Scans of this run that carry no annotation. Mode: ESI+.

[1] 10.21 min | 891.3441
158.9588	5
268.2729	5
270.3145	27
271.3208	20
455.9991	6
539.9954	7
540.0259	5
603.9505	5
622.0302	100
623.0278	11
624.0511	8
642.7523	5
644.0122	4
699.6517	6

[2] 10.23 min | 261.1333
100.9890	4
145.0621	6
158.9187	4
167.9937	4
168.9805	5
203.1353	10
207.0915	4
222.1807	5
229.0108	5
247.9920	5
255.9145	3
259.1658	7
259.2813	10
261.1305	100

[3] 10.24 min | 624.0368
289.9464	5
393.9721	4
455.9879	5
475.9895	5
477.9870	5
540.0049	11
558.0193	5
622.0292	100

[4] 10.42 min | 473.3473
128.1436	14
179.9969	13
184.9028	11
190.9594	11
219.8257	10
220.0825	10
230.1447	12
308.0219	11
316.9930	11
323.8864	12
377.8868	10
400.9893	11
434.3381	11
473.3440	100

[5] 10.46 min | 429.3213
98.9851	40
168.9341	41
175.9561	43
226.9465	50
230.9213	45
277.9754	43
304.6883	56
305.0602	42
311.2928	100
348.2835	42
367.0177	39
427.2705	40
427.3487	51
427.7067	48

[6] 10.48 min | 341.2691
102.0921	11
109.1017	12
193.9051	8
221.8546	9
278.8953	11
280.0664	14
280.9897	13
293.9428	8
298.0721	10
321.1630	12
322.9380	9
324.1372	10
339.3020	11
341.2647	100

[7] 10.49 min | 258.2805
91.0543	11
131.1028	10
152.8881	6
155.0811	13
207.8829	10
208.8826	9
221.1231	10
222.9469	9
241.1514	10
250.9155	11
258.2774	100

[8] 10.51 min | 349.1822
125.0001	11
172.9568	10
184.0675	10
186.9571	8
209.9107	8
222.1838	8
270.3209	8
271.1625	11
285.1316	9
287.8906	11
326.7545	8
333.8837	8
347.1628	7
349.1783	100

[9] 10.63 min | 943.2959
200.0217	7
322.0232	6
322.2713	100
323.2740	41
324.2784	16
327.2296	7
621.8156	6
644.0115	48
645.0170	11
678.4793	7
760.2260	8
788.0665	10
825.9202	8
901.0029	7

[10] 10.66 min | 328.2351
109.0622	67
111.1170	69
151.1435	71
186.0846	73
187.1476	84
200.0133	82
200.1906	59
204.9977	80
211.1379	74
285.2694	62
286.3139	100
319.2542	73
319.7629	86
326.3770	61

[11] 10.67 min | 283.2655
111.1190	71
153.1268	62
184.1053	56
184.8892	65
197.0017	49
238.2488	43
268.2992	51
274.1693	76
281.1698	100

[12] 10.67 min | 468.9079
173.0783	8
282.2791	15
308.2265	21
309.2384	5
319.2623	36
319.7644	12
326.2354	21
327.2417	6
328.2684	12
328.7678	10
338.2350	34
344.2466	14
356.2468	16
468.9033	100

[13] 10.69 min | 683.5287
135.0052	11
308.2261	11
326.2361	13
338.2357	100
339.2384	33
344.2472	33
345.2542	12
356.2455	88
357.2506	11
384.2393	51
385.2467	30
404.2798	12
637.5193	38
683.5255	88

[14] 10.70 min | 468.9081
173.0825	11
282.2774	24
283.2807	8
300.2839	11
308.2244	11
319.2610	31
319.7617	20
326.2382	20
328.2680	11
328.7731	8
338.2354	36
339.2404	7
356.2468	23
468.9033	100

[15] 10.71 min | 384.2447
298.2130	13
308.2254	38
322.2716	51
323.2765	42
324.2124	14
326.2369	24
326.2857	14
332.2510	21
338.2337	35
341.0197	12
344.2516	27
362.2581	35
363.2755	13
384.2416	100

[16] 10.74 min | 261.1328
126.9815	5
144.0572	5
151.1141	5
160.0598	6
161.1367	6
163.1463	5
176.8944	4
217.8914	5
218.9502	5
222.1926	4
238.9712	5
258.9225	3
259.2791	11
261.1304	100

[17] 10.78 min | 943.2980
227.9790	6
288.9180	6
322.2713	100
322.7199	6
323.1978	6
323.2769	26
324.2783	11
325.2166	5
344.9858	6
462.0926	9
470.2784	6
558.8467	5
644.0131	30
645.0157	7

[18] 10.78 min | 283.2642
157.8968	100
176.1462	70
183.1129	73
185.1275	77
211.9397	64
218.8914	68
223.1816	55
227.1834	89
233.1556	74
254.0714	68
261.1626	99
263.2250	68
268.2981	65
281.0865	73

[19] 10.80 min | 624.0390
322.2723	13
540.0074	12
622.0284	100

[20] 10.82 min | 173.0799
92.9095	8
112.9581	14
130.9624	19
132.0016	16
134.9429	9
145.0742	10
148.9737	19
160.0951	12
173.0783	100

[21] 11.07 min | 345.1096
116.9675	4
122.0099	4
136.0247	5
152.9472	4
156.1379	25
157.1375	9
166.9920	5
228.8755	4
249.1155	5
264.2691	4
286.3125	4
312.7132	4
320.9171	4
345.1060	100

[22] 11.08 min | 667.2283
156.1377	16
345.1059	100
346.1078	23
347.1045	12

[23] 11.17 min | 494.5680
173.0723	18
211.1408	17
288.9127	20
295.1860	16
402.2296	15
419.2048	20
421.8208	15
444.3411	19
445.2561	18
464.9590	18
469.8209	18
475.3023	17
492.5598	16
494.5654	100

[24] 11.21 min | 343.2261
146.0034	9
166.0101	11
219.2066	11
250.2476	10
265.2697	15
273.1850	12
285.1754	10
300.2202	11
304.2578	10
305.9194	13
313.1110	14
326.3087	10
337.8813	12
343.2220	100

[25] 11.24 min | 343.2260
118.9734	10
144.0835	9
161.1292	9
256.0771	9
267.1140	8
274.1794	11
299.2278	14
304.2541	19
317.8938	8
320.2649	15
327.2009	11
333.8983	10
341.2074	8
343.2230	100

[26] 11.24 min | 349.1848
109.0976	14
138.1264	14
167.1489	14
183.9677	14
250.1406	14
267.1693	10
282.9917	11
285.1720	10
303.1895	14
307.2575	11
310.2124	20
319.9979	13
335.2908	33
349.1803	100

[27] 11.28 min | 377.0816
103.9850	4
143.9474	4
188.9106	4
259.0219	4
282.9013	4
313.2096	4
328.9492	4
333.2804	5
337.8813	4
339.1885	4
369.2593	4
375.2531	5
375.3058	6
377.0774	100

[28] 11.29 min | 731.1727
184.0737	39
265.1595	9
341.9504	9
374.3036	17
375.3101	10
377.0760	100
378.0778	17
417.2677	9
526.8512	10
589.5458	13
590.5563	14
591.5714	10
700.2369	9
729.5712	11

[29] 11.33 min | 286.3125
130.9934	5
136.9337	7
185.1328	6
220.9277	6
227.9219	6
232.9337	7
236.1339	6
244.0465	7
244.2362	7
264.9844	6
268.3024	6
284.2944	6
284.3293	5
286.3100	100

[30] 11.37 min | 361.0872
116.0536	23
172.1158	100
173.1174	5
174.1109	7
361.0819	13

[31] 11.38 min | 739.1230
116.0522	24
117.0557	4
118.0483	6
172.1146	100
173.1184	26
174.1119	6
399.1935	6
401.0228	62
402.0251	25
403.0189	30
404.0255	6
419.0307	4
421.0332	4
739.1152	68

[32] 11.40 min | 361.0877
116.0522	27
172.1151	100
173.1194	9
361.0833	18

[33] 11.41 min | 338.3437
116.0537	16
172.1154	100
173.1181	15
174.1127	11

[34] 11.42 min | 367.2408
150.1322	13
172.1176	10
184.0729	14
199.9851	17
253.1460	15
301.2209	10
309.2235	10
321.1220	12
326.2187	10
327.3628	14
327.9968	13
365.1309	18
365.3496	12
367.2353	100

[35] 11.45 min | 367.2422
105.0694	9
131.0800	12
147.1140	9
167.9990	10
174.1156	9
201.1237	9
264.2648	9
309.2176	11
327.2347	11
338.9868	11
364.9236	14
365.1312	16
365.7300	9
367.2380	100

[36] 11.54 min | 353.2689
122.1110	10
131.0868	7
138.1287	8
204.9662	8
251.2055	8
289.2834	8
295.2818	7
315.3051	8
317.2787	9
331.3084	11
332.2963	9
335.2944	15
351.2513	9
353.2649	100

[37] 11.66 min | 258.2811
121.0995	20
139.1104	14
198.0842	19
200.9515	14
215.2000	20
240.2651	13
258.2784	100

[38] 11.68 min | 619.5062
271.2254	25
290.9291	26
331.9553	25
353.9568	29
393.9719	38
413.9714	53
415.9679	23
455.9880	33
457.9829	26
475.9965	74
477.9876	57
540.0015	100
558.0125	56
619.4978	22

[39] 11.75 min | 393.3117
137.0129	7
158.9639	7
184.0675	7
206.9274	8
226.2181	31
227.2194	8
264.2658	10
282.2826	12
304.1953	9
324.8973	7
347.6932	7
349.0007	9
372.9127	8
393.3090	100

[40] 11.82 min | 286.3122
107.0864	5
121.0993	4
128.1527	6
137.0941	4
147.0803	5
189.1294	8
197.2281	6
211.0744	7
217.1078	5
223.0955	5
225.2170	5
284.2418	5
284.2877	6
286.3096	100

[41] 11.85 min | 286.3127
135.0808	10
163.1056	6
175.1465	5
201.1632	6
204.8864	5
227.1744	6
243.2310	9
244.0931	5
267.2049	6
269.1082	6
269.2290	5
277.8127	5
284.2416	5
286.3100	100

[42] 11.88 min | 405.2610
90.9802	7
116.0533	12
172.1149	15
184.0724	13
264.2654	15
265.2489	9
268.9582	7
331.2198	7
337.2177	10
337.2705	100
338.2747	54
339.2757	11
372.2405	8
387.2485	10

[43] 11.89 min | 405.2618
137.1319	8
172.1155	35
173.1153	11
184.0694	15
198.9569	11
200.9574	13
264.2672	13
265.2699	10
337.2727	100
338.2718	26
355.7479	8
358.1882	8
364.7644	9
378.7466	12

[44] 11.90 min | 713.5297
172.1145	21
337.2715	12
339.2185	19
340.2267	12
381.2291	57
382.2357	14
399.1951	19
399.2398	100
400.2421	29
401.1859	14
401.2483	14
417.2507	29
418.2591	15
713.5318	17

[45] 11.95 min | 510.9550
310.3093	12
328.3178	14
347.2937	49
347.7953	18
350.2987	8
354.2677	8
355.2705	7
356.2980	15
356.8052	16
357.3018	12
366.2655	33
384.2772	19
508.5808	7
510.9503	100

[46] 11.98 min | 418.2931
163.0190	7
177.0081	7
184.8917	6
195.0677	7
203.1777	8
264.2751	6
297.1584	7
319.1079	7
350.3021	100
350.3474	6
351.3055	25
352.3057	7
363.2333	8
385.2805	13

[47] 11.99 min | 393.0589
116.0513	58
128.1436	16
151.1214	18
172.1138	95
204.0878	41
224.8944	16
267.9863	21
342.9924	17
349.3092	19
350.3022	100
351.3034	26
352.3114	29
353.2930	16
393.0542	93

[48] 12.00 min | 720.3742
116.0529	14
172.1154	37
173.1186	6
204.0870	7
350.3020	25
351.3055	7
393.0554	100
394.0576	20
395.0519	17

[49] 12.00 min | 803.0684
116.0531	34
172.1148	80
173.1170	12
184.0732	10
432.9949	100
433.9979	22
434.9925	57
435.9950	13
436.9874	6
471.1040	19
472.1069	8
473.1028	11
474.1045	5

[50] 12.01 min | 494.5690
172.1254	15
271.3098	12
323.2205	10
352.2426	11
387.2796	12
395.0534	13
452.1317	12
452.2036	13
453.1775	10
453.3046	10
455.3110	13
456.2628	10
473.0444	14
494.5639	100

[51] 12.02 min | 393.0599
116.0539	19
170.1184	4
172.1160	100
173.1181	10
188.9681	11
199.1446	4
204.0879	23
205.0881	4
227.0766	6
347.0035	4
350.3009	5
351.3080	5
364.2589	5
393.0547	57

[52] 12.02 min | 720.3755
116.0528	19
172.1153	46
173.1200	7
204.0864	8
350.3019	32
351.3042	4
393.0556	100
394.0578	20
395.0531	18

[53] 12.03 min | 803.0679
116.0530	24
172.1162	60
173.1188	10
184.0749	10
432.9957	100
433.9996	21
434.9923	58
435.9972	10
471.1040	24
472.1067	7
473.1019	5
637.0831	4

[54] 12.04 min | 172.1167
113.9629	66
116.9740	63
117.0536	76
127.0108	34
130.9662	53
138.0259	90
140.9498	83
150.0080	100
150.9699	64
172.1178	79

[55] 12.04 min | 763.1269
116.0529	19
172.1159	53
173.1201	10
184.0725	8
204.0879	8
393.0555	100
394.0598	20
395.0493	12
760.6003	5

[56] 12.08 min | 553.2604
214.1241	11
226.1078	11
264.2593	12
265.9508	14
285.9286	12
381.1203	15
383.1043	14
446.2310	14
489.3277	12
536.5081	17
550.3134	21
550.6199	12
551.2856	13
553.2522	100

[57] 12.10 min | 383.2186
116.0535	25
156.1436	4
172.1141	91
173.1178	9
175.1176	5
181.9648	5
250.0650	5
294.7896	5
326.9416	7
337.2778	5
341.2521	4
343.0589	5
354.2027	7
383.2159	100

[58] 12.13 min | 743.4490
116.0513	11
117.0579	5
172.1156	44
173.1148	8
174.1036	6
175.1071	4
227.9611	5
259.9131	5
383.2156	100
383.2758	9
384.2151	32
385.2189	20
603.5229	10
739.5930	4

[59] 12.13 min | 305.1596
109.1038	9
111.1170	10
145.1030	10
146.0995	8
177.1699	13
203.1809	10
223.0836	13
245.0549	7
245.9031	6
246.1653	9
269.2193	8
285.0275	7
303.1999	6
305.1569	100

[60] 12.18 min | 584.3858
135.0007	14
254.1413	20
282.2789	58
283.2787	35
300.2896	55
301.2935	21
302.2996	15
324.8895	14
426.8265	16
429.2393	14
558.0098	14
564.5322	40
565.5330	24
584.3812	100

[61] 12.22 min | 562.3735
150.1273	10
185.1275	9
196.1096	18
221.1023	9
256.2619	23
281.1455	10
324.2196	9
544.4733	10
559.4261	12
559.5292	10
560.2795	18
560.3665	13
560.4217	10
562.3685	100

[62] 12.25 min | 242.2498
107.0905	11
127.9545	11
131.0869	12
166.0546	9
181.1659	11
182.1689	8
209.1562	9
222.1838	9
224.2395	19
226.1827	10
227.1595	8
237.1106	9
240.1983	24
242.2481	100

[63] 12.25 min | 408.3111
164.1039	18
178.1190	20
184.0732	42
192.1364	17
193.1398	12
221.1771	65
222.1782	21
236.1620	21
248.1638	23
250.1772	100
264.2672	22
266.1732	18
267.1742	17
406.2903	22

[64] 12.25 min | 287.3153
105.0654	31
121.0993	21
123.0740	25
135.0839	24
144.9304	21
147.1165	22
163.1438	24
171.1764	21
179.1462	23
187.1476	20
217.1137	21
229.1887	30
285.2997	21
287.3136	100

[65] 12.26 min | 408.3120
136.0748	14
179.1202	19
184.0714	54
206.1517	23
220.1657	13
221.1744	83
222.1804	21
244.1616	11
250.1775	100
251.1778	18
264.2686	30
266.1717	41
362.3003	15
406.2944	22

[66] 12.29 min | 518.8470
147.0607	10
155.0982	11
207.1372	8
270.3222	19
309.0703	9
328.2416	8
436.3225	9
461.2539	8
476.2829	9
477.3278	13
507.3370	10
515.3930	8
516.3714	11
518.8442	100

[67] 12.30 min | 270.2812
105.0712	11
119.0862	7
131.0935	11
143.1127	8
146.1090	10
188.1561	8
189.1675	11
200.8752	11
201.1630	11
211.1116	6
234.1470	13
262.0636	9
263.2118	6
270.2776	100

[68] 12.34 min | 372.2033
96.0841	7
97.0816	8
98.0941	7
139.1331	39
140.1411	24
194.1046	7
195.1236	9
207.2119	13
243.0697	15
259.0698	8
260.0746	17
262.0671	10
296.3052	9
372.1991	100

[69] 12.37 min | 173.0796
116.0652	10
118.0677	12
127.9590	15
130.9638	9
134.0957	9
146.0971	9
148.9519	11
159.0969	11
160.0976	21
173.0778	100

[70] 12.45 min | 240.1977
97.1012	14
127.9657	7
137.9650	9
152.1139	15
172.9071	14
181.1584	21
182.1635	9
218.1353	10
240.1958	100

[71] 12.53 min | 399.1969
116.0530	21
144.9855	10
172.1143	100
173.1219	19
184.0739	21
198.1151	9
199.0743	10
220.0206	9
264.2641	10
373.9742	9
381.3049	10
387.2994	10
396.3758	12
397.2956	10

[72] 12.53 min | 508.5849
130.1611	15
136.1059	16
173.0746	16
184.8949	18
206.1019	15
246.1559	14
249.1137	14
267.2083	13
294.9639	17
309.9915	13
351.2947	17
376.8740	15
506.4706	15
508.5788	100

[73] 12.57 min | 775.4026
116.0528	18
117.0558	5
172.1161	93
173.1158	11
174.1074	9
184.0708	9
399.1919	100
399.2474	5
400.1951	24
401.1879	13
494.5805	7
603.5457	4

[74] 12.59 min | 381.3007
129.0284	12
184.0785	8
204.0898	7
218.1032	7
226.9467	6
284.3326	7
306.2741	10
330.1199	6
351.7689	7
354.2105	10
365.3119	6
379.3187	9
379.7581	6
381.2983	100

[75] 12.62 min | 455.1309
109.1018	10
116.0543	8
157.1376	8
172.1150	12
226.2428	8
287.0315	8
299.1937	8
321.2701	8
375.9747	8
415.1894	100
416.1869	9
417.1949	12
452.5077	15
453.5302	15

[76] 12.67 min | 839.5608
116.0518	6
172.1138	23
184.0719	15
415.1882	95
416.1891	23
417.1833	19
447.3551	100
448.3579	32
449.3622	5
777.5965	5
835.6667	5
836.6648	5
837.6677	6

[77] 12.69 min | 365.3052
109.1038	4
139.0542	5
140.9900	4
147.1262	4
158.9722	5
172.1203	5
222.0741	4
226.9513	4
227.1745	4
279.9000	5
333.1387	5
363.1657	4
363.2496	5
365.3015	100

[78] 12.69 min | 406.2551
121.0600	12
125.0008	12
135.0055	13
184.0735	100
185.0759	11
196.1079	19
200.9510	21
264.2674	37
265.2745	18
270.9824	12
398.3397	13
399.3553	12
404.3491	19
406.2519	87

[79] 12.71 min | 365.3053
95.0764	8
145.1014	8
158.9659	17
166.1753	7
215.1127	6
226.9588	8
264.2615	8
305.1475	6
307.2788	6
333.0991	7
339.1632	6
360.9319	6
363.3102	18
365.3010	100

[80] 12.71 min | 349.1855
100.9992	7
128.9516	6
147.1215	7
184.0813	5
291.1927	6
293.7692	3
305.1961	7
317.1281	5
329.2347	7
349.1818	100

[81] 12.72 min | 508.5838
116.0589	8
172.1171	13
173.1141	10
174.1080	8
185.0140	11
194.9404	9
199.1279	10
255.2342	9
280.9668	9
339.1632	9
451.8193	10
505.5155	9
506.4601	8
508.5786	100

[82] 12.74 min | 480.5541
134.9985	10
158.9691	10
185.8948	12
224.1969	12
269.2980	9
284.0140	10
434.7121	10
436.8309	10
441.1341	14
441.2845	9
462.3114	10
478.3351	15
478.4377	10
480.5476	100

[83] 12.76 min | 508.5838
137.0970	9
200.9555	10
226.9468	10
264.2733	12
344.2436	8
354.9939	13
407.7371	8
450.0654	9
466.3426	9
470.0416	9
478.7238	10
487.4722	9
506.4632	12
508.5809	100

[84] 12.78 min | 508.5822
109.0998	12
154.0643	8
172.0683	8
172.1127	11
200.9462	10
215.1303	9
242.2903	9
254.2495	9
254.2844	9
270.3278	10
472.3659	9
495.8567	9
506.4639	8
508.5822	100

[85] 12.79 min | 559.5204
132.9851	15
168.0973	17
233.0136	14
260.1316	15
263.0387	14
282.1489	15
422.8685	16
427.4275	14
447.8390	15
489.9138	27
497.9950	14
556.4976	17
557.4651	15
559.5161	100

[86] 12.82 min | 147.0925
104.9615	9
105.0532	6
105.9536	14
120.0821	15
121.9749	6
123.9641	7
131.9585	6
132.0663	6
133.9597	7
134.0972	48
135.0771	9
135.1042	100
136.1073	6
147.0942	12

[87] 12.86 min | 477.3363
116.0590	36
167.0720	29
199.0775	36
252.2323	28
270.3182	27
273.1066	30
338.9510	29
377.2303	27
474.4119	38
475.1000	31
475.1993	36
475.3204	100
475.4076	29
477.3333	98

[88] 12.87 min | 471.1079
116.0533	13
172.1134	12
174.1028	5
197.1418	5
200.9532	6
206.0765	6
230.1965	5
267.2121	5
268.0279	6
269.0859	7
286.0446	5
355.0392	5
422.8564	5
471.1040	100

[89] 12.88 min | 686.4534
150.1287	6
218.9242	6
226.9428	5
232.0663	5
252.8774	5
317.2049	7
523.6228	8
549.0349	5
549.5620	5
619.5112	5
645.7293	6
651.9647	5
684.4935	7
686.4501	100

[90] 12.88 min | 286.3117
135.0795	8
137.1064	7
167.0128	7
173.1509	6
208.1616	9
240.1485	9
241.1364	7
244.1932	8
252.1342	10
262.8866	10
268.3046	9
270.1120	7
284.2956	11
286.3105	100

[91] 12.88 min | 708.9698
150.1276	25
184.0740	41
186.0849	20
200.9520	21
226.9547	29
378.3037	35
408.8513	19
559.5349	21
565.5458	19
701.3391	22
705.5709	37
706.5739	24
707.4673	35
708.9639	100

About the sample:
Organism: Fusobacterium nucleatum
Mass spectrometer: maXis
This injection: material: biofilm extract
Project: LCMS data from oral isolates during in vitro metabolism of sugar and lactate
